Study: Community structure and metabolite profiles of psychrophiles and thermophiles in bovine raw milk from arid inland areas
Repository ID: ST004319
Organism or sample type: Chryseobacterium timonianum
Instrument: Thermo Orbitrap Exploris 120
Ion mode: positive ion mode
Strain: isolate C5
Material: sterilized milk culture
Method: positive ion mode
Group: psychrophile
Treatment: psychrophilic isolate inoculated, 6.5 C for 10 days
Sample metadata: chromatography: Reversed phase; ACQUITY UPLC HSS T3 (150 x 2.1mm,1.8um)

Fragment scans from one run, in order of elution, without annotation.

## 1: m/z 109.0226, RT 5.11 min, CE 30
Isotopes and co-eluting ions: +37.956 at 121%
42.034 212
68.993 26
77.001 35
77.999 384
86.007 99
87.004 999
96.010 37
109.023 22

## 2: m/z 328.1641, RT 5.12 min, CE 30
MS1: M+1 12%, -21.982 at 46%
67.761 103
88.510 94
100.737 95
138.053 767
145.352 94
231.691 117
288.710 102
328.165 999

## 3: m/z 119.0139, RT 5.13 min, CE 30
59.073 163
72.081 999

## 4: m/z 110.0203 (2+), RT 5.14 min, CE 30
68.993 37
77.999 427
78.500 21
86.007 35
87.004 999
87.505 55
88.004 91
89.507 540
90.008 33
90.507 25
96.010 26
97.010 22
98.014 22
98.512 605
99.014 47
99.512 101
110.020 471
113.964 265
118.528 29
131.975 134
154.991 86

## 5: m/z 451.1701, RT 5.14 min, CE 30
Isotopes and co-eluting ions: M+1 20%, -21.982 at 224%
87.908 247
240.233 854
377.132 448
451.173 999

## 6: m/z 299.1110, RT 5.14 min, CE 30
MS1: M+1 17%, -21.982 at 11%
101.027 166
106.019 178
121.047 166
270.288 183
299.111 999

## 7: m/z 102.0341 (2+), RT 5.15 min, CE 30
56.965 223
58.505 57
59.061 252
60.045 56
61.008 28
67.510 136
70.013 418
76.515 33
79.018 999
79.520 24
81.521 142
85.029 49
88.023 211
90.526 382
91.028 24
99.531 59
102.034 129

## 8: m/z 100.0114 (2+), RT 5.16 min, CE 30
47.719 64
56.723 64
59.061 999
60.044 85
65.513 60
86.616 56
130.419 56

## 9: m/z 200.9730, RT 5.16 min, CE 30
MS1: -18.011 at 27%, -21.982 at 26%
66.079 806
149.059 999
158.964 970
176.175 867

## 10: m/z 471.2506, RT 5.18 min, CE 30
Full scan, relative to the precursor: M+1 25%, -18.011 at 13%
63.896 100
167.842 114
327.136 103
341.150 186
342.157 476
343.166 283
356.173 999
357.177 222
384.168 324
453.240 264

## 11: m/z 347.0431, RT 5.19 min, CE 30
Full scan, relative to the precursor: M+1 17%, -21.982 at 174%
202.105 116
246.032 242
272.010 999
308.072 122
315.015 116
321.180 107

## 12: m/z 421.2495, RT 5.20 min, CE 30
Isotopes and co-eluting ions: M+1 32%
128.974 50
247.108 206
250.179 87
287.140 119
307.050 49
344.273 54
421.251 999

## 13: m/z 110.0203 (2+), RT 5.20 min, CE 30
68.993 38
77.999 437
78.500 21
86.007 39
87.004 999
87.506 56
88.004 112
89.507 599
90.009 39
90.507 32
96.010 23
97.010 28
97.515 24
98.014 26
98.512 647
99.014 48
99.512 145
110.020 531
113.964 283
118.528 29
131.975 145
154.991 92

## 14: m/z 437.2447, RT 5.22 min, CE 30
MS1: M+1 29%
140.953 88
159.111 93
217.089 80
321.122 133
322.131 160
336.146 194
337.155 265
359.781 89
419.237 254
437.245 999

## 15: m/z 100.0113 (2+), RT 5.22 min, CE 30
51.514 55
55.055 77
59.061 999
60.045 108
64.075 57
72.045 79
82.841 58
119.005 56
129.465 60
137.590 61
141.842 60

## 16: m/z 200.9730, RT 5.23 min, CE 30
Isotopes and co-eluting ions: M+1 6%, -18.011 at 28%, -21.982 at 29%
59.443 887
114.972 999
123.293 828

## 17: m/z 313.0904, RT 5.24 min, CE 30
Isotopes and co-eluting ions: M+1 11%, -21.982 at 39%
126.771 934
128.593 870
153.367 899
185.101 999

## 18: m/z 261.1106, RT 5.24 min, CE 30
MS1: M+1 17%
82.883 427
125.051 475
184.788 522
256.292 451
261.108 999

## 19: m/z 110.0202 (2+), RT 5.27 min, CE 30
68.993 33
77.999 371
86.007 36
86.506 21
87.004 999
87.506 49
88.004 124
89.507 485
90.008 35
90.507 27
96.010 34
97.010 32
97.515 27
98.014 29
98.512 705
99.014 50
99.512 155
110.020 567
113.964 271
118.528 26
131.975 148
154.991 99

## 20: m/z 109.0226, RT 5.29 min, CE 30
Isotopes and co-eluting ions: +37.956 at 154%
42.034 213
68.994 22
77.001 30
77.999 390
86.007 97
87.004 999
96.010 41
109.023 32

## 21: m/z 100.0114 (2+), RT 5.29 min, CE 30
55.018 39
55.055 42
59.061 999
60.045 118
71.049 24
72.045 41
83.013 23
83.049 29
83.086 37

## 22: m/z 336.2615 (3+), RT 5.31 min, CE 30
123.117 576
125.520 209
137.509 171
202.108 999
283.267 218
302.200 243
312.257 319
340.323 877
622.351 223

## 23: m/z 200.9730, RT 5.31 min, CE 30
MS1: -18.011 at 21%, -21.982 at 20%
57.070 999
71.086 599
85.101 588
154.042 457

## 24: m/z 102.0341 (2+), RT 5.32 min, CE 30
56.965 227
58.505 78
59.061 341
60.045 83
61.008 35
67.510 112
70.013 382
76.515 37
79.018 999
79.520 41
81.521 168
85.029 62
88.023 202
90.526 471
91.028 29
92.399 20
99.532 87
102.034 138
109.864 20
145.734 20
154.169 21

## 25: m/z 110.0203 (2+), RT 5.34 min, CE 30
68.993 38
77.999 418
86.007 35
87.004 999
87.505 46
88.004 144
88.503 33
89.507 614
90.009 44
90.507 44
97.010 27
97.515 26
98.014 30
98.512 696
99.014 56
99.512 191
100.011 26
110.020 678
113.964 280
118.528 34
131.975 145
154.991 99

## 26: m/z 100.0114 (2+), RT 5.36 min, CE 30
55.018 21
55.054 61
59.061 999
60.045 142
72.045 41
80.707 20
81.070 24
83.086 44

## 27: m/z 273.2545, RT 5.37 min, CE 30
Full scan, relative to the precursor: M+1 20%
50.508 366
57.070 396
83.804 356
126.785 337
254.248 999

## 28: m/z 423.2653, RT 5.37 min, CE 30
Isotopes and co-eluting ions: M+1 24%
119.018 25
149.135 25
183.114 27
247.108 50
287.140 96
354.195 89
423.266 999

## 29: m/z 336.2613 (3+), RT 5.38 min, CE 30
123.117 943
124.121 93
140.144 102
143.094 118
145.050 99
164.610 88
184.134 89
193.139 466
193.641 124
202.108 691
283.264 525
284.188 91
284.266 78
302.197 365
312.254 204
312.758 75
324.218 140
340.322 999
341.247 74
341.325 212
345.239 167
540.428 160

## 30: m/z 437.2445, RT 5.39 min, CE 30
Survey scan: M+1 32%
376.178 112
419.233 280
437.245 999

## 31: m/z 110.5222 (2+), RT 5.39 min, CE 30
68.994 34
77.999 480
78.999 35
79.498 90
87.004 999
87.506 65
88.004 279
88.503 289
89.507 437
90.009 31
90.507 69
91.006 98
97.010 58
98.512 519
99.014 40
99.513 253
100.011 182
110.522 30
113.964 279
115.964 30
131.975 128
154.991 56

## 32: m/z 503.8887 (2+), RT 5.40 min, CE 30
123.118 316
128.107 71
176.888 80
179.435 74
202.108 352
283.265 195
284.185 146
340.323 999
341.324 183
412.802 75
503.890 109
585.377 184
694.032 71
823.611 112
824.603 82
882.808 76
891.994 86

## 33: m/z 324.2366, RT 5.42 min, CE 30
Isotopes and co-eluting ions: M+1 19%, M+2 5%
135.081 999
136.084 51
324.238 21

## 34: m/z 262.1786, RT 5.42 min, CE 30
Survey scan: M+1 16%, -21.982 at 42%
189.090 188
231.036 325
262.181 999

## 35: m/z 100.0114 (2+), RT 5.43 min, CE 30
55.055 29
59.061 999
60.045 106
72.045 29
83.013 23
83.086 43

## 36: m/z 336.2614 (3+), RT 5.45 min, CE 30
123.117 999
124.121 99
140.144 86
145.050 81
184.134 92
193.139 406
193.641 90
202.108 632
283.264 547
284.187 84
284.267 97
302.196 434
303.202 84
312.254 198
312.756 93
324.216 126
340.322 962
341.244 85
341.325 199
345.239 142
540.428 117
583.474 59

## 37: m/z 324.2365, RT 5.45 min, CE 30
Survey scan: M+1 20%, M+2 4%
135.081 999
136.084 551
137.087 45

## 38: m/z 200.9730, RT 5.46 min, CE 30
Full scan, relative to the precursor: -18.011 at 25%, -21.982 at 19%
81.070 999
102.092 975
114.003 807
114.972 881

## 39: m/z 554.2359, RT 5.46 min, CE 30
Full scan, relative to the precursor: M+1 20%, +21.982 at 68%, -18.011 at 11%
69.457 129
71.427 129
154.051 603
178.236 125
182.081 999
208.060 737
228.440 131

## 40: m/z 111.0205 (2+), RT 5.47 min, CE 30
77.999 445
79.498 331
87.004 999
87.506 90
88.004 530
88.503 976
89.002 119
89.507 431
90.507 131
91.006 324
97.010 114
98.512 563
99.014 82
99.512 553
100.011 667
100.510 132
111.021 311
113.964 300
115.964 79
116.962 73
131.975 128
154.991 68

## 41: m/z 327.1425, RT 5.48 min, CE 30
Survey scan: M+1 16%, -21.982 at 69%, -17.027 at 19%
73.035 193
96.886 175
135.081 999
136.084 360
294.241 216
327.139 912

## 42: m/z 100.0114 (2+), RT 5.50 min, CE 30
55.055 38
59.061 999
60.045 83
72.045 38
83.013 26
83.086 30

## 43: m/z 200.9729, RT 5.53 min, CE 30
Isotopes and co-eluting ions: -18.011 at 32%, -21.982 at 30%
61.225 783
102.091 906
104.764 826
112.375 874
152.606 999

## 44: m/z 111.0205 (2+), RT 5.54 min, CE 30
77.999 396
78.999 46
79.498 311
87.004 796
87.506 70
88.004 518
88.503 999
89.002 117
89.507 348
90.507 110
91.006 284
97.010 87
98.512 440
99.014 67
99.512 556
100.011 644
100.510 127
111.021 267
113.964 252
115.964 73
116.962 72
131.975 96

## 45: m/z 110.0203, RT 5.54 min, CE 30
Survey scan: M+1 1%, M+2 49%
42.034 282
68.993 30
77.999 403
78.999 23
86.007 39
87.004 999
88.004 214
90.008 33
96.009 39
97.010 52
98.014 21
99.013 38
100.011 37
110.020 260

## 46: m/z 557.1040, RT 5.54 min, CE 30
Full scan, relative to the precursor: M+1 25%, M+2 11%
89.060 80
132.045 309
160.040 903
178.050 362
258.111 58
291.077 160
292.086 133
293.092 127
319.072 999
320.079 511
321.084 58
337.080 75
339.081 121
343.071 74
349.752 57
352.107 75
357.092 169
367.076 434
368.083 73
399.102 234
400.109 70
403.090 113

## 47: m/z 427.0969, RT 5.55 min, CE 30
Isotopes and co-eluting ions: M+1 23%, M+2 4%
132.045 999
133.048 58
150.055 327
160.040 551
161.044 49
173.072 48
178.050 977
179.053 69
263.082 84
264.090 57
291.078 284
292.085 247
293.093 177
309.088 82
310.097 94
319.072 589
320.078 220
324.327 50
337.083 62
339.081 40
357.091 258
358.093 36

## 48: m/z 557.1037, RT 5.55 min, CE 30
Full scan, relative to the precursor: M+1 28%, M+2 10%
105.076 100
132.045 403
139.844 101
150.055 119
160.040 833
161.043 340
178.051 352
283.213 112
291.077 266
292.085 183
293.088 141
319.072 807
320.077 999
321.081 510
340.085 172
343.066 114
357.089 139
358.096 115
367.076 150
368.080 344
369.075 122
400.105 240

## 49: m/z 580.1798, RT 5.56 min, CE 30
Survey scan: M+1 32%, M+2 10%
89.060 278
95.085 240
132.045 314
142.854 174
160.040 999
178.050 277
182.019 190
224.170 196
293.093 499
308.228 163
319.071 956
320.082 273
357.093 268
396.661 214
399.100 265

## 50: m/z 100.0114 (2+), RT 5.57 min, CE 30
55.018 23
59.061 999
60.045 119
83.013 28
83.086 42

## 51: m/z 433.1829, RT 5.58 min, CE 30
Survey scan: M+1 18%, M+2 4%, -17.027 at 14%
62.049 185
147.091 203
206.045 301
222.041 372
234.043 207
250.073 999
266.068 541
278.068 575
282.097 352
296.077 260
296.115 342
310.056 372
310.093 488
338.089 402

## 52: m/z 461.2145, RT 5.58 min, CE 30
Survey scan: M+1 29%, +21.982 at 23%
64.390 859
81.166 860
174.411 815
213.746 817
324.161 999

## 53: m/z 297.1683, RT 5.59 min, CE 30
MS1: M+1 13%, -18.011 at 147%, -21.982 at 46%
52.268 69
53.163 67
53.338 73
53.341 75
88.158 60
125.349 79
192.317 78
297.168 999

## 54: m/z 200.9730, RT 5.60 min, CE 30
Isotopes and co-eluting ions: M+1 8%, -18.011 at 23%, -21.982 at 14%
81.070 999
183.826 681

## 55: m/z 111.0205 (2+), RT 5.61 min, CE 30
77.999 304
78.999 60
79.498 319
87.004 708
87.506 64
88.004 463
88.503 999
89.002 126
89.507 324
90.507 94
91.006 330
97.010 109
98.512 378
99.014 56
99.512 511
100.011 645
100.510 151
111.021 252
113.964 215
115.964 55
116.962 73
131.975 86

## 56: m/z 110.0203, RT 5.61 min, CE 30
42.034 278
68.993 29
77.999 443
78.999 29
86.007 49
87.004 999
88.004 271
90.008 33
91.006 24
96.009 37
97.010 73
99.013 40
100.011 46
110.020 286

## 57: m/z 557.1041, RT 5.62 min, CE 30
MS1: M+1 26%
71.086 593
89.060 999
113.021 494
160.040 909
210.830 565
326.109 573
335.214 659
374.004 494
474.520 578

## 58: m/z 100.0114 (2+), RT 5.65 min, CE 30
55.054 34
59.061 999
60.045 117
83.013 22
83.086 27
135.324 20

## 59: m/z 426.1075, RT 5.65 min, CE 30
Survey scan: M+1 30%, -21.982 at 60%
146.018 181
196.970 177
249.057 204
285.245 238
408.188 179
426.108 999

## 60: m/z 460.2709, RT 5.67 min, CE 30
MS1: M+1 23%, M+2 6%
71.558 61
79.720 54
106.246 66
119.086 999
135.081 251
165.473 54
414.498 60

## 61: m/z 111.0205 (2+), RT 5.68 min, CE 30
77.999 254
78.999 56
79.498 327
87.004 608
87.506 54
88.004 500
88.503 999
89.002 105
89.507 243
90.507 94
91.006 307
97.010 107
98.512 320
99.512 503
100.011 659
100.510 117
111.021 228
113.964 163
115.964 62
116.962 73
131.975 73
133.975 55

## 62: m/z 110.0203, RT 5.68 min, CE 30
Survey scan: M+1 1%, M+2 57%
42.034 273
68.993 24
77.999 408
78.999 31
86.007 41
87.004 999
88.004 289
96.009 40
97.010 68
98.014 35
99.014 39
100.011 46
110.020 281

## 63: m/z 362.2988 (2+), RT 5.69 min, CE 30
81.070 141
84.081 53
102.092 999
103.095 45
123.117 512
124.120 45
128.107 37
184.170 28
234.178 31
283.264 443
284.267 73
302.197 375
303.201 69
340.322 801
341.325 177
362.299 41
366.336 34
424.307 48
441.333 79
540.427 183
541.429 64
662.537 29
